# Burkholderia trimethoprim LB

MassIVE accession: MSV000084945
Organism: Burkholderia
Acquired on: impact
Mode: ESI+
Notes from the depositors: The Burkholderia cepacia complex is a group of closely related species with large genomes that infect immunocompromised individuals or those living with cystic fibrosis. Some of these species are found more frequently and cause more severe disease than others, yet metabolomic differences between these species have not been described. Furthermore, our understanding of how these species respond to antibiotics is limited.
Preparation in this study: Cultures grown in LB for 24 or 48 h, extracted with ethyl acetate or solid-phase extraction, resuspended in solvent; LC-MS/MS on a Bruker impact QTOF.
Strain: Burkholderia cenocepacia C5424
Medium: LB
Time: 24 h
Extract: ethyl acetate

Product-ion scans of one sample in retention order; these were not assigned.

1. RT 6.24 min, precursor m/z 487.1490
DOMINANT: 487.1459. MAJOR: 457.0984. MINOR: 169.0312 393.1374 429.1050 458.1026 471.1160 472.1208. TRACE: 394.1423 426.1177.

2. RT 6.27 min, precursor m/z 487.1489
DOMINANT: 487.1459. MAJOR: 457.0994. MINOR: 393.1371 458.1016 471.1137 472.1202. TRACE: 169.0312 411.0920 453.1033.

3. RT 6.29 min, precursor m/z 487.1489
DOMINANT: 487.1463. MAJOR: 457.1004. MINOR: 393.1378 411.0930 458.1022 471.1138 472.1214. TRACE: 169.0318 429.1044 453.1027.

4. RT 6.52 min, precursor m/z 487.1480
DOMINANT: 487.1463. MAJOR: 457.0998. MINOR: 393.1371 411.0937 429.1044 458.1033 471.1159 472.1224. TRACE: 426.1169 442.0767 443.1215 453.1038 459.0987 473.1236.

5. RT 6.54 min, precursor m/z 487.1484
DOMINANT: 487.1463. MAJOR: 457.0996. MINOR: 393.1374 411.0939 426.1180 429.1044 453.1054 458.1025 471.1155 472.1218. TRACE: 394.1408 443.1207 459.0971 473.1240.

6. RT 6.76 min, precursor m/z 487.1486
DOMINANT: 487.1462. MAJOR: 457.0992. MINOR: 393.1385 411.0934 439.1414 458.1030 471.1175 472.1194. TRACE: 429.1046 453.1044.

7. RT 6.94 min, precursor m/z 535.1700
DOMINANT: 245.0296 291.1447. MAJOR: 197.0260 230.0064 535.1666. MINOR: 123.0659 198.0330 199.0241 211.9965 214.9840 246.0332 292.1472. TRACE: 247.0269.

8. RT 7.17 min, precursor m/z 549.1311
DOMINANT: 549.1276. MAJOR: 291.1455. MINOR: 199.0244 227.0205 261.0069 455.1387 487.1098 501.0727 531.1193. TRACE: 181.0860 427.1420 441.1050 456.1405 469.0982.

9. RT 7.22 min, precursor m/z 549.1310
DOMINANT: 549.1276. MAJOR: 291.1443. MINOR: 199.0255 261.0056 441.1065 455.1373 469.0970 487.1091 501.0714 531.1168. TRACE: 227.0191 273.0254 457.0978 473.0751.

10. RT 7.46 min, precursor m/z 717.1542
DOMINANT: 503.1414 717.1518. MAJOR: 455.1385. MINOR: 291.1448 441.1234 456.1450 475.1495 504.1454.

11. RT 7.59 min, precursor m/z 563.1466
DOMINANT: 181.0854 363.0399 563.1436. MINOR: 182.0891 232.0965 300.0292 364.0421 365.0373 531.1193. TRACE: 201.0777 315.0362 332.9921 348.0154 533.1033.

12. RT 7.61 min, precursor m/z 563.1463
DOMINANT: 181.0857 363.0400 563.1440. MINOR: 182.0890 232.0967 300.0293 332.9934 364.0429 365.0374 531.1196. TRACE: 201.0786 315.0365 348.0157 533.1031.

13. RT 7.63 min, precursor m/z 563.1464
DOMINANT: 181.0854 363.0397 563.1434. MINOR: 182.0891 232.0960 300.0288 364.0426 365.0369 531.1186. TRACE: 201.0786 301.0321 315.0370 332.9933 348.0165.

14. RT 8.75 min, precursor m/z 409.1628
DOMINANT: 409.1606. TRACE: 317.0174.

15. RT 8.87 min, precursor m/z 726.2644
DOMINANT: 229.1540. MAJOR: 323.0514. MINOR: 70.0645 230.1577 726.2585. TRACE: 324.0538 351.0463.

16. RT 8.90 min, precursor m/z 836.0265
DOMINANT: 364.0132. MINOR: 365.0158 366.0099. TRACE: 317.0168 318.0261.

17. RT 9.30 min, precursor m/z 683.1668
DOMINANT: 181.0852 683.1647. MAJOR: 232.0968 483.0617. MINOR: 182.0884 420.0503 484.0640 651.1395. TRACE: 233.0994 379.0134 421.0533 425.0172 468.0379 485.0593.

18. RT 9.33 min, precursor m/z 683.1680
DOMINANT: 181.0851 683.1637. MAJOR: 232.0962 483.0607. MINOR: 182.0887 420.0504 484.0629 651.1392. TRACE: 233.1001 421.0551 485.0590 652.1435.

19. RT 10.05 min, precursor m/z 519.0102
DOMINANT: 261.0069. MAJOR: 199.0243 227.0193. MINOR: 69.0328 155.0697 211.9967 245.9832 262.0095 263.0033 409.9802 471.0054.

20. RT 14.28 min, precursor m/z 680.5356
DOMINANT: 353.2654. MAJOR: 350.2573 515.3943. MINOR: 231.1429 350.7594 354.2682 515.8962 516.3976. TRACE: 351.2594.

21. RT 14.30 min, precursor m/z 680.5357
DOMINANT: 353.2655. MAJOR: 350.2572 515.3940. MINOR: 231.1426 350.7588 351.2592 354.2685 515.8943 516.3995.

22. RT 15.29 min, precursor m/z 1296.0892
DOMINANT: 659.2867. MAJOR: 660.2899 977.4354 977.9368 1296.0856. MINOR: 637.3060 638.3084 661.2940 974.9556 975.4570 978.4363 1293.0889 1293.5962 1294.1021.

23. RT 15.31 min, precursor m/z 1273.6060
DOMINANT: 637.3051. MAJOR: 638.3088 1273.6010. MINOR: 581.2427 639.3120. TRACE: 582.2450.

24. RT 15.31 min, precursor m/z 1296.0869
DOMINANT: 659.2863. MAJOR: 660.2902 977.4351 977.9349 1296.0844. MINOR: 637.3044 638.3080 661.2924 974.9548 975.4563 978.4364 1293.0864 1293.5950 1294.1034.

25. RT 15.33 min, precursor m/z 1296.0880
DOMINANT: 659.2863. MAJOR: 660.2899 977.9354 1296.0844. MINOR: 637.3051 638.3074 661.2933 977.4335 978.4371 1293.0880 1293.5961 1294.1079. TRACE: 975.4578 978.9376.

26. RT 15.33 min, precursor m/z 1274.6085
DOMINANT: 637.3046. MAJOR: 638.3083 1274.6022. MINOR: 581.2422 639.3110. TRACE: 582.2466.

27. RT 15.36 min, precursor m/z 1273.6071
DOMINANT: 637.3043 1273.5997. MAJOR: 638.3079. MINOR: 581.2427 639.3112. TRACE: 582.2456.

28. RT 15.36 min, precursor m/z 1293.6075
DOMINANT: 659.2867. MAJOR: 637.3045 660.2902. MINOR: 638.3083 974.9537 975.4572 977.4341 977.9351 978.4373 1293.5989. TRACE: 659.7883 661.2934 975.9596 978.9387.

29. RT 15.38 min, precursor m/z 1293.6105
DOMINANT: 659.2868. MAJOR: 637.3051 660.2897 977.4340 977.9359. MINOR: 638.3092 974.9562 975.4594 978.4377 1293.5980. TRACE: 659.7875 661.2939 975.9633 978.9384.

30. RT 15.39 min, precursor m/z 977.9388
DOMINANT: 659.2865 977.9349. MAJOR: 660.2904. MINOR: 637.3048 638.3080 661.2925 974.9491 975.4551 975.9570. TRACE: 581.2430 654.3308 655.3318.

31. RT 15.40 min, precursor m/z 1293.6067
DOMINANT: 659.2869. MAJOR: 637.3046 660.2907. MINOR: 638.3088 974.9561 975.4582 977.4345 977.9360 978.4398 1293.6023. TRACE: 654.3314 659.7878 661.2941 975.9597.

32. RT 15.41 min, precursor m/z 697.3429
DOMINANT: 637.3043. MAJOR: 337.0240 393.0872 525.1803 581.2425 638.3079 659.2858. MINOR: 147.1169 239.0458 394.0896 526.1804 582.2455 639.3124 660.2870.

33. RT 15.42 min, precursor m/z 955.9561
DOMINANT: 637.3040. MAJOR: 581.2424 638.3078. MINOR: 582.2450 639.3108. TRACE: 525.1810.

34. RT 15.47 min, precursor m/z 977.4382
DOMINANT: 659.2863 977.4328. MAJOR: 660.2891. MINOR: 341.3042 637.3041 661.2913 974.9493 975.4547. TRACE: 342.3090 581.2424 638.3088 654.3287.

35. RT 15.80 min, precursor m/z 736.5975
DOMINANT: 381.2975. MINOR: 378.2894 378.7917 382.3013 557.4418 557.9434. TRACE: 245.1593 379.2934 558.4466.

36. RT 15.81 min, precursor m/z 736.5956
DOMINANT: 381.2977. MINOR: 378.2899 378.7909 382.3010 557.4423 557.9438. TRACE: 379.2920 558.4450.

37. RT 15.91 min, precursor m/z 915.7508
DOMINANT: 378.2891 557.4417. MAJOR: 378.7906 557.9426. MINOR: 379.2949 558.4442 558.9444.

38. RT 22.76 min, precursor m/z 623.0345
DOMINANT: 540.0053 623.0310. MAJOR: 393.9705 455.9879 477.9896 558.0178.

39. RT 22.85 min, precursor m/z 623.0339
DOMINANT: 540.0056 623.0309. MAJOR: 393.9708 413.9756 415.9708 475.9937 477.9893 558.0162.

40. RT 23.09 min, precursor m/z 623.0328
DOMINANT: 477.9903 540.0070 623.0304. MAJOR: 331.9536 393.9702 413.9763 475.9941 558.0150.

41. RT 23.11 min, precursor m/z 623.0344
DOMINANT: 540.0048 623.0307. MAJOR: 393.9709 455.9859 475.9935 477.9886 558.0147. MINOR: 289.9410 331.9543.

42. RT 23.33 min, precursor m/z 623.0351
DOMINANT: 540.0082 623.0295. MAJOR: 393.9696 455.9848 475.9940 477.9899 558.0171. MINOR: 291.9375.

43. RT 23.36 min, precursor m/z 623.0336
DOMINANT: 540.0062 623.0312. MAJOR: 393.9702 455.9883 475.9935 477.9887 558.0148. MINOR: 331.9518.

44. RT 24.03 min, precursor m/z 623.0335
DOMINANT: 540.0095 623.0311. MAJOR: 393.9732 477.9929.
